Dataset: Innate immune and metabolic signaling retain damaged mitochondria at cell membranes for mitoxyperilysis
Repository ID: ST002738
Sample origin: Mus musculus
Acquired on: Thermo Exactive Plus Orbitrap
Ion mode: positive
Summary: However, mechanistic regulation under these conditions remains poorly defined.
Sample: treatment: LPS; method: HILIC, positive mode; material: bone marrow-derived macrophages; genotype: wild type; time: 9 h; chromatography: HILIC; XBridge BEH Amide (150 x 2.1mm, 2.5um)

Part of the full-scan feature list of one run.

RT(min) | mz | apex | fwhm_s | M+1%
18.00 | 373.9565 | 5.6e5 | 11 | -
18.00 | 824.4848 | 4.5e5 | 11 | -
18.00 | 468.1663 | 3.0e5 | 18 | -
18.00 | 159.9957 | 2.5e5 | 27 | -
18.00 | 474.4652 | 2.5e5 | 25 | -
18.00 | 761.4316 | 2.4e5 | 22 | -
18.04 | 556.4680 | 2.0e6 | 29 | 36
18.04 | 802.4757 | 1.4e6 | 27 | 53
18.04 | 260.1962 | 6.1e5 | 13 | -
18.04 | 386.1627 | 5.4e5 | 13 | -
18.04 | 865.5270 | 5.3e5 | 18 | -
18.04 | 282.1782 | 4.3e5 | 18 | -
18.04 | 632.1711 | 3.3e5 | 9 | -
18.04 | 784.0257 | 2.6e5 | 13 | -
18.04 | 608.9902 | 2.2e5 | 11 | -
18.07 | 506.0356 | 2.6e6 | 9 | -
18.07 | 842.9747 | 2.5e6 | 29 | 17
18.07 | 883.9767 | 2.2e6 | 27 | -
18.07 | 638.4704 | 1.9e6 | 31 | 41
18.07 | 761.4736 | 1.5e6 | 31 | -
18.07 | 515.4671 | 1.4e6 | 31 | -
18.07 | 229.0791 | 1.4e6 | 11 | -
18.07 | 752.0423 | 1.1e6 | 9 | -
18.07 | 834.0465 | 7.6e5 | 9 | -
18.07 | 216.0629 | 7.3e5 | 9 | -
18.07 | 756.5287 | 2.9e5 | 9 | -
18.07 | 872.9940 | 2.2e5 | 13 | -
18.07 | 680.4733 | 2.1e5 | 27 | -
18.11 | 177.0245 | 2.4e6 | 20 | -
18.11 | 884.4784 | 1.0e6 | 22 | -
18.11 | 259.0271 | 6.7e5 | 18 | -
18.11 | 669.0422 | 4.5e5 | 20 | -
18.11 | 182.1150 | 3.8e5 | 7 | -
18.11 | 751.0428 | 3.6e5 | 7 | -
18.11 | 836.0077 | 3.1e5 | 18 | -
18.11 | 679.4292 | 2.3e5 | 16 | -
18.15 | 341.0298 | 1.6e6 | 16 | -
18.15 | 587.0389 | 9.2e5 | 22 | -
18.15 | 505.0366 | 8.3e5 | 13 | -
18.15 | 423.0330 | 7.8e5 | 18 | -
18.15 | 679.9732 | 7.8e5 | 29 | -
18.15 | 597.9711 | 7.7e5 | 29 | -
18.15 | 155.0426 | 2.5e5 | 11 | -
18.19 | 885.0207 | 1.3e6 | 22 | -
18.19 | 91.6220 | 5.4e5 | 65 | -
18.19 | 499.1475 | 5.2e5 | 9 | -
18.19 | 695.5469 | 3.6e5 | 9 | -
18.19 | 654.5459 | 3.2e5 | 7 | -
18.19 | 90.6390 | 2.9e5 | 56 | -
18.19 | 153.0633 | 2.5e5 | 16 | -
18.19 | 72.0807 | 2.1e5 | 52 | -
18.22 | 302.0691 | 2.9e6 | 13 | 10
18.22 | 884.5198 | 2.7e6 | 58 | -
18.22 | 712.0830 | 2.0e6 | 13 | 19
18.22 | 794.0853 | 1.1e6 | 13 | 23
18.22 | 159.0763 | 9.8e5 | 13 | -
18.22 | 876.0879 | 8.9e5 | 11 | -
18.22 | 638.5119 | 7.9e5 | 56 | -
18.22 | 176.1029 | 7.6e5 | 13 | -
18.22 | 736.5489 | 5.4e5 | 13 | -
18.22 | 777.5497 | 5.2e5 | 11 | -
18.22 | 859.5518 | 5.0e5 | 13 | -
18.22 | 104.9639 | 4.2e5 | 54 | -
18.22 | 177.0610 | 3.2e5 | 7 | -
18.22 | 84.1235 | 2.7e5 | 76 | -
18.22 | 185.0490 | 2.5e5 | 22 | -
18.26 | 761.5152 | 3.0e6 | 52 | -
18.26 | 818.5513 | 5.5e5 | 9 | -
18.26 | 257.0117 | 5.3e5 | 9 | -
18.26 | 253.9738 | 3.1e5 | 9 | -
18.26 | 597.5110 | 2.4e5 | 54 | -
18.30 | 268.8827 | 7.9e5 | 36 | -
18.30 | 235.0298 | 5.1e5 | 9 | -
18.30 | 383.0404 | 4.6e5 | 9 | -
18.30 | 213.0480 | 3.0e5 | 9 | -
18.30 | 368.0221 | 2.9e5 | 16 | -
18.30 | 346.0400 | 2.6e5 | 11 | -
18.34 | 790.9777 | 2.6e6 | 9 | 48
18.34 | 544.9716 | 2.6e6 | 9 | -
18.34 | 142.9385 | 2.4e6 | 9 | -
18.34 | 831.9796 | 1.9e6 | 9 | 55
18.34 | 633.0063 | 1.8e6 | 11 | -
18.34 | 872.9800 | 1.7e6 | 9 | 26
18.34 | 586.4738 | 1.6e6 | 9 | -
18.34 | 611.0244 | 1.5e6 | 11 | -
18.34 | 668.4766 | 1.5e6 | 9 | -
18.34 | 750.4780 | 1.4e6 | 9 | -
18.34 | 654.9885 | 1.4e6 | 11 | -
18.34 | 709.4768 | 1.3e6 | 11 | 51
18.34 | 627.4746 | 1.2e6 | 9 | 58
18.34 | 736.9907 | 9.6e5 | 11 | 21
18.34 | 708.9337 | 8.4e5 | 9 | -
18.34 | 166.9161 | 8.1e5 | 9 | -
18.34 | 626.9315 | 8.1e5 | 16 | -
18.34 | 545.4733 | 7.7e5 | 9 | -
18.34 | 749.9344 | 7.7e5 | 9 | -
18.34 | 301.0375 | 7.6e5 | 9 | -
18.34 | 279.0555 | 7.4e5 | 11 | -
18.34 | 873.4821 | 6.6e5 | 11 | 67
18.34 | 589.0433 | 6.6e5 | 9 | -
18.34 | 818.9936 | 6.5e5 | 11 | -
18.34 | 667.9348 | 5.8e5 | 13 | -
18.34 | 636.9893 | 5.1e5 | 11 | -
18.34 | 790.9368 | 4.7e5 | 9 | -
18.34 | 718.9924 | 4.6e5 | 11 | -
18.34 | 831.9380 | 4.3e5 | 9 | -
18.34 | 465.0440 | 4.0e5 | 11 | -
18.34 | 269.0454 | 3.2e5 | 38 | -
18.34 | 318.1504 | 3.2e5 | 9 | -
18.34 | 629.0491 | 3.2e5 | 9 | -
18.34 | 105.0036 | 2.2e5 | 29 | -
18.37 | 615.9976 | 5.6e5 | 14 | -
18.37 | 274.1870 | 4.9e5 | 13 | -
18.37 | 759.9931 | 3.9e5 | 7 | -
18.37 | 647.5048 | 3.5e5 | 11 | -
18.37 | 482.1570 | 2.5e5 | 9 | -
18.37 | 754.0052 | 2.3e5 | 27 | -
18.41 | 225.0342 | 3.1e6 | 9 | -
18.41 | 365.1044 | 2.3e6 | 20 | 19
18.41 | 408.0284 | 1.3e6 | 14 | -
18.41 | 386.0462 | 1.1e6 | 11 | -
18.41 | 430.0104 | 9.6e5 | 11 | -
18.41 | 512.0140 | 6.0e5 | 11 | -
18.41 | 533.9960 | 5.4e5 | 9 | -
18.41 | 688.5058 | 4.3e5 | 7 | -
18.41 | 698.0002 | 4.3e5 | 11 | -
18.41 | 364.0642 | 4.0e5 | 11 | -
18.41 | 780.0021 | 3.5e5 | 9 | -
18.41 | 606.5045 | 3.4e5 | 14 | -
18.41 | 263.0611 | 2.8e5 | 9 | -
18.41 | 268.9519 | 2.7e5 | 20 | -
18.41 | 729.5076 | 2.4e5 | 14 | -
18.41 | 862.0047 | 2.4e5 | 9 | -
18.45 | 101.0960 | 1.5e6 | 49 | -
18.45 | 237.9960 | 1.3e6 | 7 | -
18.45 | 463.9763 | 9.2e5 | 9 | -
18.45 | 694.4983 | 6.9e5 | 7 | -
18.45 | 136.0481 | 6.4e5 | 9 | -
18.45 | 359.9914 | 6.1e5 | 7 | -
18.45 | 216.0142 | 5.8e5 | 7 | -
18.45 | 571.4945 | 5.5e5 | 9 | -
18.45 | 299.9702 | 5.2e5 | 7 | -
18.45 | 530.4935 | 4.4e5 | 9 | -
18.45 | 770.5083 | 3.5e5 | 14 | -
18.45 | 400.1535 | 2.9e5 | 9 | -
18.49 | 595.9737 | 8.6e5 | 72 | -
18.49 | 748.9868 | 7.3e5 | 32 | -
18.49 | 339.9806 | 6.1e5 | 7 | -
18.49 | 296.0166 | 6.0e5 | 7 | -
18.49 | 749.9916 | 5.7e5 | 9 | -
18.49 | 667.9902 | 4.2e5 | 11 | -
18.49 | 304.1601 | 3.1e5 | 18 | -
18.49 | 678.4764 | 3.1e5 | 23 | -
18.49 | 255.9857 | 2.7e5 | 52 | -
18.49 | 830.9507 | 2.6e5 | 16 | -
18.49 | 432.7662 | 2.4e5 | 74 | -
18.52 | 74.0964 | 1.8e6 | 69 | -
18.52 | 305.0001 | 9.0e5 | 20 | -
18.52 | 408.9850 | 7.4e5 | 16 | -
18.52 | 572.9908 | 3.8e5 | 14 | -
18.52 | 667.4871 | 3.2e5 | 29 | -
18.52 | 596.4749 | 3.1e5 | 32 | -
18.52 | 595.9898 | 2.9e5 | 25 | -
18.52 | 90.6390 | 2.8e5 | 23 | -
18.56 | 155.9741 | 2.7e6 | 9 | -
18.56 | 524.9627 | 2.7e6 | 9 | 20
18.56 | 442.9590 | 2.3e6 | 9 | -
18.56 | 654.9681 | 2.0e6 | 14 | 15
18.56 | 736.9715 | 1.7e6 | 11 | 19
18.56 | 606.9652 | 1.6e6 | 9 | -
18.56 | 818.9729 | 1.5e6 | 14 | -
18.56 | 688.9666 | 1.3e6 | 9 | -
18.56 | 770.9689 | 1.3e6 | 14 | -
18.56 | 197.0007 | 1.1e6 | 9 | -
18.56 | 492.9598 | 1.1e6 | 14 | -
18.56 | 410.9564 | 8.7e5 | 18 | -
18.56 | 574.9620 | 7.8e5 | 18 | -
18.56 | 789.9892 | 7.4e5 | 36 | 56
18.56 | 852.9717 | 7.0e5 | 7 | -
18.56 | 707.9862 | 6.8e5 | 52 | -
18.56 | 871.9920 | 5.5e5 | 32 | 58
18.56 | 98.5119 | 5.4e5 | 16 | -
18.56 | 718.9765 | 4.6e5 | 36 | 74
18.56 | 885.5230 | 4.0e5 | 14 | -
18.56 | 820.9703 | 3.3e5 | 16 | -
18.56 | 499.9826 | 2.8e5 | 38 | -
18.56 | 417.9796 | 2.7e5 | 34 | -
18.56 | 123.0027 | 2.5e5 | 29 | -
18.56 | 491.9658 | 2.4e5 | 14 | -
18.56 | 409.9628 | 2.2e5 | 16 | -
18.56 | 162.9508 | 2.2e5 | 50 | -
18.56 | 708.4879 | 2.1e5 | 20 | -
18.60 | 638.0105 | 2.0e6 | 56 | -
18.60 | 625.9834 | 9.3e5 | 38 | -
18.60 | 283.0135 | 4.2e5 | 101 | -
18.60 | 329.1587 | 4.2e5 | 23 | -
18.60 | 526.9877 | 3.6e5 | 49 | -
18.60 | 831.4938 | 3.3e5 | 20 | 78
18.60 | 583.9978 | 2.3e5 | 27 | -
18.64 | 269.1143 | 7.7e5 | 31 | -
